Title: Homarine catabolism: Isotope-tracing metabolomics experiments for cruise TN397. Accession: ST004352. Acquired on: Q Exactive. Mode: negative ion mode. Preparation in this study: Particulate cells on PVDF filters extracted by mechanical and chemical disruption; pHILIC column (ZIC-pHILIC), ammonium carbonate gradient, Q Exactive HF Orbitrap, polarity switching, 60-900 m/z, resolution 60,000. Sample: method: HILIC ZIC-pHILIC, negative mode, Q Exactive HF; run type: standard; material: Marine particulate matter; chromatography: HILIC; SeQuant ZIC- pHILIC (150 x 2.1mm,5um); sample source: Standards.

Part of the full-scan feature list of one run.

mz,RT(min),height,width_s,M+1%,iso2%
119.0434,1.22,4.7e4,27,-,-
147.0556,1.22,4.4e4,13,-,-
61.0174,1.25,5.0e5,7,-,-
545.1018,1.25,1.4e5,10,24,-
213.0736,1.25,1.0e5,27,-,-
61.0360,1.26,1.2e5,51,-,-
61.0272,1.26,9.5e4,17,-,-
213.0891,1.26,8.1e4,8,-,-
248.7666,1.26,5.7e4,12,-,-
211.9121,1.26,5.0e4,10,-,-
105.9824,1.26,4.5e4,9,-,-
218.1045,1.26,3.9e4,13,-,-
214.0815,1.28,9.1e4,13,-,-
239.0675,1.29,1.7e5,7,-,-
199.1700,1.31,5.3e4,97,-,-
290.1401,1.31,4.8e4,5,-,-
413.0772,1.34,4.5e5,8,21,12
263.9392,1.35,1.3e5,5,-,-
265.9372,1.35,1.2e5,5,-,-
100.0030,1.35,5.3e4,25,-,-
226.9770,1.35,4.0e4,5,-,-
191.0570,1.35,3.9e4,9,-,-
227.2017,1.35,3.6e4,16,-,-
84.0080,1.37,1.8e5,19,-,-
213.0892,1.37,1.0e5,11,-,-
293.1764,1.37,6.8e4,31,-,-
114.9352,1.37,6.3e4,14,-,-
115.0139,1.37,5.5e4,6,-,-
237.0891,1.37,5.4e4,10,-,-
116.9334,1.37,4.3e4,6,-,-
148.0702,1.37,4.3e4,12,-,-
229.0845,1.37,4.0e4,5,-,-
107.0604,1.37,4.0e4,6,-,-
333.1923,1.40,2.7e5,9,22,-
76.0028,1.40,1.1e5,49,-,-
87.0440,1.41,3.7e5,45,-,-
211.0736,1.41,6.5e4,24,-,-
227.1050,1.41,5.0e4,13,-,-
91.0389,1.43,5.4e4,48,-,-
171.1384,1.44,1.2e5,11,-,-
146.9650,1.44,4.2e4,8,-,-
129.0296,1.44,4.0e4,19,-,-
125.0346,1.46,1.9e5,7,-,-
176.0570,1.46,5.5e4,19,-,-
93.0194,1.46,4.7e4,26,-,-
157.0115,1.46,4.6e4,10,-,-
176.0937,1.46,4.0e4,12,-,-
82.0481,1.46,3.6e4,8,-,-
229.1446,1.47,7.3e4,8,-,-
473.2829,1.47,4.8e4,13,-,-
93.0003,1.47,3.7e4,9,-,-
61.0171,1.49,3.7e5,5,-,-
317.1245,1.49,1.6e5,8,-,-
175.0970,1.49,1.5e5,7,-,-
68.0243,1.51,7.2e4,13,-,-
116.0342,1.51,4.6e4,10,-,-
115.0138,1.51,4.4e4,11,-,-
238.1277,1.51,4.2e4,10,-,-
114.9351,1.52,7.5e4,18,-,-
115.0026,1.54,4.7e4,9,-,-
258.1349,1.55,9.6e4,8,-,-
161.0812,1.57,4.2e5,6,-,-
61.0012,1.57,3.6e5,8,-,-
303.1089,1.58,2.0e5,8,-,-
344.0481,1.58,1.4e5,5,-,-
61.0271,1.58,1.0e5,15,-,-
336.3278,1.58,8.2e4,21,-,-
380.9785,1.58,7.6e4,6,-,-
563.1126,1.60,2.2e5,5,-,-
96.0444,1.60,6.0e4,62,-,-
303.0345,1.60,5.6e4,6,-,-
115.0058,1.60,4.7e4,16,-,-
201.0891,1.61,6.7e4,17,-,-
217.1080,1.63,2.6e5,6,-,-
177.0915,1.63,1.3e5,6,-,-
223.0974,1.63,8.6e4,4,-,-
197.1180,1.63,8.4e4,9,-,-
211.9119,1.63,5.1e4,7,-,-
99.0189,1.64,3.3e5,130,-,-
165.0402,1.64,2.4e5,9,-,-
131.0705,1.64,1.9e5,6,-,-
94.0035,1.64,1.8e5,6,-,-
98.0349,1.64,1.6e5,48,-,-
117.0192,1.64,1.4e5,6,-,-
151.0617,1.64,1.3e5,15,-,-
112.0506,1.64,1.3e5,7,-,-
149.0825,1.64,1.0e5,15,-,-
80.0242,1.64,9.6e4,30,-,-
151.0506,1.64,9.3e4,14,-,-
178.0616,1.64,8.8e4,20,-,-
164.0572,1.64,7.0e4,8,-,-
91.0390,1.64,6.9e4,10,-,-
245.1033,1.64,6.7e4,5,-,-
126.0299,1.64,6.4e4,34,-,-
200.0575,1.64,6.1e4,27,-,-
193.0726,1.64,5.9e4,13,-,-
137.0711,1.64,5.6e4,21,-,-
149.0542,1.64,4.6e4,13,-,-
239.1130,1.64,4.2e4,8,-,-
259.1536,1.66,1.2e5,11,-,-
273.0983,1.66,9.8e4,15,-,-
321.1463,1.66,5.4e4,15,-,-
129.0912,1.70,4.4e5,5,-,-
240.0433,1.70,1.2e5,5,-,-
244.1192,1.70,1.1e5,6,-,-
228.0889,1.72,7.2e4,9,-,-
134.0714,1.73,3.0e5,27,-,-
160.0622,1.73,1.7e5,5,-,-
95.0604,1.73,1.2e5,40,-,-
117.0193,1.73,7.9e4,5,-,-
187.0733,1.73,7.2e4,11,-,-
170.9963,1.73,5.8e4,10,-,-
199.0621,1.73,5.8e4,9,-,-
205.0728,1.73,5.1e4,13,-,-
228.0698,1.73,5.0e4,25,-,-
243.0998,1.73,5.0e4,9,-,-
218.1048,1.73,4.9e4,7,-,-
147.0838,1.75,2.2e5,8,-,-
201.1128,1.75,1.8e5,7,-,-
217.0716,1.76,4.7e5,6,-,-
176.0825,1.76,7.7e4,22,-,-
211.0736,1.76,6.7e4,8,-,-
132.0387,1.76,5.3e4,6,-,-
108.0322,1.76,3.7e4,11,-,-
215.0923,1.78,3.8e5,8,15,-
213.1130,1.78,1.4e5,11,-,-
133.0591,1.78,1.2e5,12,-,-
93.0447,1.78,1.1e5,8,-,-
119.0354,1.78,8.6e4,30,-,-
239.1058,1.78,7.9e4,38,-,-
224.0939,1.78,7.0e4,5,-,-
114.9349,1.78,5.4e4,5,-,-
180.0773,1.78,5.3e4,8,-,-
176.0936,1.78,5.0e4,8,-,-
100.0029,1.79,5.5e4,8,-,-
147.0556,1.79,4.2e4,5,-,-
111.0553,1.81,5.2e5,27,-,-
76.9869,1.81,3.3e5,5,-,-
135.0555,1.81,1.6e5,33,-,-
61.0359,1.81,1.2e5,5,-,-
140.0457,1.81,1.2e5,57,-,-
159.0478,1.81,1.2e5,4,-,-
188.0574,1.81,1.1e5,19,-,-
142.0402,1.81,9.7e4,18,-,-
117.0448,1.81,8.3e4,37,-,-
155.0355,1.81,7.9e4,8,-,-
117.0911,1.81,6.2e4,26,-,-
169.0510,1.81,5.6e4,13,-,-
131.0434,1.81,5.5e4,12,-,-
115.0026,1.81,4.5e4,9,-,-
125.0459,1.81,4.1e4,7,-,-
127.0577,1.82,5.2e5,6,-,-
231.0873,1.82,2.7e5,9,-,-
203.0926,1.82,1.3e5,9,-,-
178.0728,1.82,5.0e4,8,-,-
229.0846,1.82,4.4e4,8,-,-
93.0196,1.82,4.2e4,6,-,-
84.0192,1.84,1.7e5,9,-,-
125.0711,1.84,1.1e5,20,-,-
213.0736,1.84,1.0e5,6,-,-
96.0192,1.84,6.4e4,5,-,-
139.0756,1.84,5.0e4,5,-,-
149.0270,1.85,1.8e5,7,-,-
104.0243,1.85,1.5e5,10,-,-
94.0399,1.85,1.3e5,26,-,-
275.1140,1.85,9.9e4,6,-,-
287.0775,1.87,4.2e5,7,-,-
78.9177,1.87,1.9e5,8,-,-
80.9157,1.87,1.8e5,8,-,-
191.0380,1.87,1.1e5,5,-,-
103.0390,1.87,9.8e4,6,-,-
136.9384,1.88,1.5e5,4,-,-
137.1069,1.88,1.2e5,5,-,-
239.1400,1.88,9.5e4,15,-,-
132.0194,1.88,6.6e4,20,-,-
197.0827,1.88,5.4e4,18,-,-
191.0709,1.90,3.3e5,6,-,-
61.0272,1.90,1.2e5,15,-,-
61.0054,1.90,8.8e4,6,-,-
186.0780,1.91,4.1e5,17,-,-
90.0087,1.91,3.9e5,24,-,-
61.1154,1.91,3.1e5,10,-,-
172.0623,1.91,2.9e5,31,-,-
135.0667,1.91,2.8e5,27,-,-
89.0134,1.91,2.7e5,36,-,-
119.0604,1.91,2.0e5,12,-,-
158.0465,1.91,1.7e5,20,-,-
165.0775,1.91,1.7e5,18,-,-
108.0386,1.91,1.5e5,8,-,-
148.0620,1.91,1.5e5,27,-,-
117.0196,1.91,1.5e5,13,-,-
200.0939,1.91,1.5e5,19,-,-
160.0509,1.91,1.4e5,16,-,-
184.0624,1.91,1.3e5,15,-,-
225.0892,1.91,1.3e5,6,-,-
183.0670,1.91,1.2e5,9,-,-
129.0548,1.91,1.2e5,11,-,-
191.0933,1.91,1.0e5,37,-,-
122.0714,1.91,1.0e5,18,-,-
199.0734,1.91,9.6e4,11,-,-
134.0589,1.91,9.2e4,20,-,-
143.0353,1.91,8.8e4,26,-,-
226.9642,1.91,6.9e4,15,-,-
175.0619,1.93,2.8e5,40,-,-
185.0827,1.93,1.6e5,18,-,-
133.0398,1.93,1.4e5,13,-,-
119.0241,1.93,1.4e5,7,-,-
204.0887,1.93,1.2e5,18,-,-
158.0716,1.93,1.1e5,31,-,-
82.9598,1.93,7.2e4,37,-,-
227.1050,1.93,7.0e4,19,-,-
116.9275,1.94,4.8e5,58,-,-
135.9701,1.94,8.9e4,22,-,-
146.9651,1.94,5.3e4,28,-,-
123.9913,1.94,4.9e4,5,-,-
210.0784,1.96,8.7e4,28,-,-
171.1383,1.98,5.8e4,5,-,-
171.0115,1.99,1.9e5,6,-,-
137.0347,1.99,1.2e5,41,-,-
137.0460,1.99,7.9e4,7,-,-
68.0243,1.99,6.5e4,7,-,-
201.0766,2.01,4.7e5,6,-,-
193.0866,2.01,5.5e4,7,-,-
76.9869,2.02,3.7e5,8,-,-
229.0717,2.02,1.6e5,6,-,-
61.0036,2.02,5.9e4,7,-,-
99.0553,2.02,4.3e4,7,-,-
271.0827,2.04,1.6e5,8,-,-
239.1129,2.04,3.8e4,8,-,-
188.0574,2.05,9.4e4,29,-,-
112.0506,2.05,7.7e4,10,-,-
187.0734,2.05,6.7e4,11,-,-
117.0911,2.05,6.4e4,10,-,-
178.0616,2.05,6.0e4,5,-,-
221.1545,2.05,5.4e4,10,-,-
139.0618,2.05,5.0e4,6,-,-
206.0818,2.07,2.1e5,7,-,-
148.0109,2.08,8.9e4,4,-,-
157.0863,2.08,6.6e4,10,-,-
157.0114,2.08,5.3e4,7,-,-
126.0300,2.08,5.2e4,8,-,-
135.0442,2.10,1.5e5,4,-,-
196.0625,2.10,6.0e4,12,-,-
224.0940,2.10,5.0e4,7,-,-
123.0442,2.10,4.7e4,5,-,-
218.1049,2.10,4.3e4,14,-,-
119.0605,2.11,1.9e5,5,-,-
213.0890,2.11,1.5e5,21,-,-
336.3278,2.11,7.2e4,22,-,-
189.0889,2.11,7.2e4,6,-,-
159.0304,2.11,6.0e4,12,-,-
293.1765,2.13,7.0e4,16,-,-
114.9353,2.14,8.5e4,8,-,-
170.9962,2.14,6.7e4,6,-,-
71.0127,2.16,3.0e5,11,-,-
112.0393,2.17,5.9e4,7,-,-
61.0012,2.19,4.8e5,15,-,-
61.9982,2.19,1.4e5,5,-,-
123.9929,2.19,5.5e4,19,-,-
144.0559,2.21,2.8e5,43,-,-
138.0300,2.21,1.2e5,9,-,-
146.0463,2.21,9.6e4,8,-,-
243.0999,2.21,8.8e4,14,-,-
227.1051,2.21,8.7e4,8,-,-
109.0509,2.21,8.7e4,19,-,-
226.9592,2.21,5.0e4,12,-,-
122.0349,2.22,5.0e5,6,-,-
93.0003,2.22,2.5e5,4,-,-
74.9896,2.22,2.3e5,7,-,-
162.0778,2.22,1.9e5,15,-,-
92.0205,2.22,1.7e5,5,-,-
202.0731,2.22,1.7e5,13,-,-
237.1244,2.24,4.4e5,34,-,-
277.0681,2.24,1.9e5,8,-,-
143.0705,2.24,1.8e5,8,-,-
134.0588,2.24,8.4e4,26,-,-
117.0447,2.24,5.9e4,12,-,-
269.0672,2.27,2.0e5,5,-,-
284.2679,2.27,1.6e5,17,-,-
72.0079,2.27,1.4e5,23,-,-
117.0185,2.27,1.2e5,7,-,-
84.0273,2.27,1.2e5,14,-,-
123.0441,2.27,1.1e5,6,-,-
150.0265,2.29,5.2e5,4,-,-
115.0390,2.29,4.8e5,4,-,-
129.0548,2.29,3.6e5,7,-,-
205.0716,2.29,1.8e5,12,-,-
214.0807,2.29,1.6e5,16,-,-
141.0548,2.29,1.3e5,4,-,-
134.8937,2.29,1.1e5,8,-,-
82.9598,2.29,9.8e4,17,-,-
119.0345,2.29,8.9e4,9,-,-
112.0142,2.29,7.9e4,10,-,-
125.0711,2.29,7.0e4,16,-,-
210.0593,2.30,2.1e5,24,-,-
61.0271,2.30,1.5e5,10,-,-
61.0360,2.30,1.2e5,13,-,-
123.0190,2.32,9.9e4,6,-,-
93.0195,2.32,8.0e4,12,-,-
111.0441,2.32,7.0e4,11,-,-
138.0288,2.35,6.9e4,7,-,-
93.0276,2.35,4.0e4,9,-,-
105.0448,2.36,5.2e5,12,-,-
137.0459,2.36,5.8e4,6,-,-
90.9702,2.38,7.2e4,18,-,-
471.9436,2.39,7.2e4,7,-,-
74.9927,2.39,6.4e4,16,-,-
138.0298,2.39,5.9e4,18,-,-
169.0976,2.41,2.1e5,29,-,-
228.0697,2.44,6.9e4,19,-,-
114.9335,2.44,4.6e4,5,-,-
129.0297,2.44,4.1e4,9,-,-
96.9687,2.45,4.6e5,142,-,-
102.0549,2.45,1.7e5,136,-,-
170.9963,2.47,8.6e4,71,-,-
178.0617,2.48,5.1e4,8,-,-
91.0389,2.52,7.2e4,22,-,-
114.9345,2.52,5.8e4,18,-,-
113.0598,2.53,1.8e5,16,-,-
80.0242,2.53,4.8e4,7,-,-
115.0026,2.53,4.6e4,16,-,-
61.0014,2.55,3.9e5,7,-,-
155.0355,2.55,8.2e4,15,-,-
117.9277,2.55,6.1e4,41,-,-
239.1400,2.56,6.2e4,24,-,-
333.1198,2.56,4.8e4,12,-,-
168.0495,2.58,1.3e5,38,-,-
221.1545,2.58,6.1e4,6,-,-
211.9121,2.58,5.6e4,18,-,-
226.9519,2.58,4.3e4,10,-,-
61.0175,2.59,5.2e5,5,-,-
93.0335,2.59,4.1e5,30,-,-
61.0271,2.59,9.9e4,15,-,-
151.0392,2.61,4.9e4,5,-,-
61.0431,2.62,5.5e4,9,-,-
79.0290,2.64,8.7e4,24,-,-
281.0529,2.64,5.4e4,17,-,-
283.6375,2.64,5.1e4,25,-,-
114.9352,2.66,1.3e5,13,-,-
337.9067,2.66,5.9e4,7,-,-
116.9335,2.67,5.7e4,8,-,-
176.0824,2.67,4.8e4,12,-,-
95.0240,2.69,3.0e5,18,-,-
319.1403,2.69,5.0e4,11,-,-
122.0350,2.72,3.9e5,29,-,-
76.9869,2.72,2.8e5,5,-,-
76.0028,2.72,1.5e5,6,-,-
117.0195,2.72,1.1e5,6,-,-
137.0460,2.72,1.0e5,19,-,-
139.0504,2.72,9.8e4,6,-,-
213.0892,2.72,9.4e4,14,-,-
187.0734,2.72,9.4e4,13,-,-
164.0823,2.72,9.1e4,41,-,-
138.0300,2.72,9.1e4,32,-,-
112.0506,2.72,9.1e4,18,-,-
199.0735,2.72,8.6e4,20,-,-
143.0354,2.72,8.0e4,13,-,-
149.0824,2.72,7.2e4,15,-,-
176.0572,2.72,6.5e4,14,-,-
169.0513,2.72,6.1e4,16,-,-
139.0616,2.72,5.7e4,14,-,-
125.0710,2.72,5.6e4,27,-,-
230.1048,2.72,5.3e4,11,-,-
146.0463,2.72,5.2e4,15,-,-
203.0563,2.72,3.7e4,13,-,-
155.0354,2.73,8.8e4,16,-,-
134.0589,2.73,7.8e4,15,-,-
228.0887,2.73,5.7e4,26,-,-
237.0894,2.73,5.2e4,5,-,-
132.0193,2.73,5.1e4,9,-,-
227.1050,2.73,4.9e4,12,-,-
151.0506,2.73,4.6e4,30,-,-
170.0466,2.73,4.0e4,10,-,-
127.0390,2.73,3.9e4,15,-,-
121.0590,2.75,7.5e4,10,-,-
119.0354,2.75,7.3e4,18,-,-
147.0304,2.75,5.1e4,12,-,-
112.9846,2.75,4.7e4,10,-,-
154.0613,2.75,4.3e4,7,-,-
191.0570,2.78,5.8e4,15,-,-
94.0036,2.78,4.9e4,14,-,-
223.0738,2.78,4.0e4,11,-,-
114.0550,2.78,4.0e4,11,-,-
96.0192,2.78,3.9e4,7,-,-
93.0276,2.79,7.5e4,19,-,-
88.0393,2.79,5.5e4,6,-,-
93.0196,2.79,3.7e4,4,-,-
61.0360,2.82,1.3e5,31,-,-
196.0625,2.82,6.6e4,17,-,-
128.0344,2.82,5.4e4,46,-,-
226.9490,2.82,4.4e4,5,-,-
83.0433,2.82,4.4e4,10,-,-
178.0726,2.82,3.7e4,5,-,-
61.0271,2.84,9.4e4,16,-,-
80.0243,2.84,5.3e4,15,-,-
126.0380,2.85,2.3e5,35,-,-
285.0730,2.85,7.4e4,34,-,-
100.0029,2.85,5.5e4,12,-,-
473.2829,2.85,4.4e4,7,-,-
61.0022,2.87,1.5e5,6,-,-
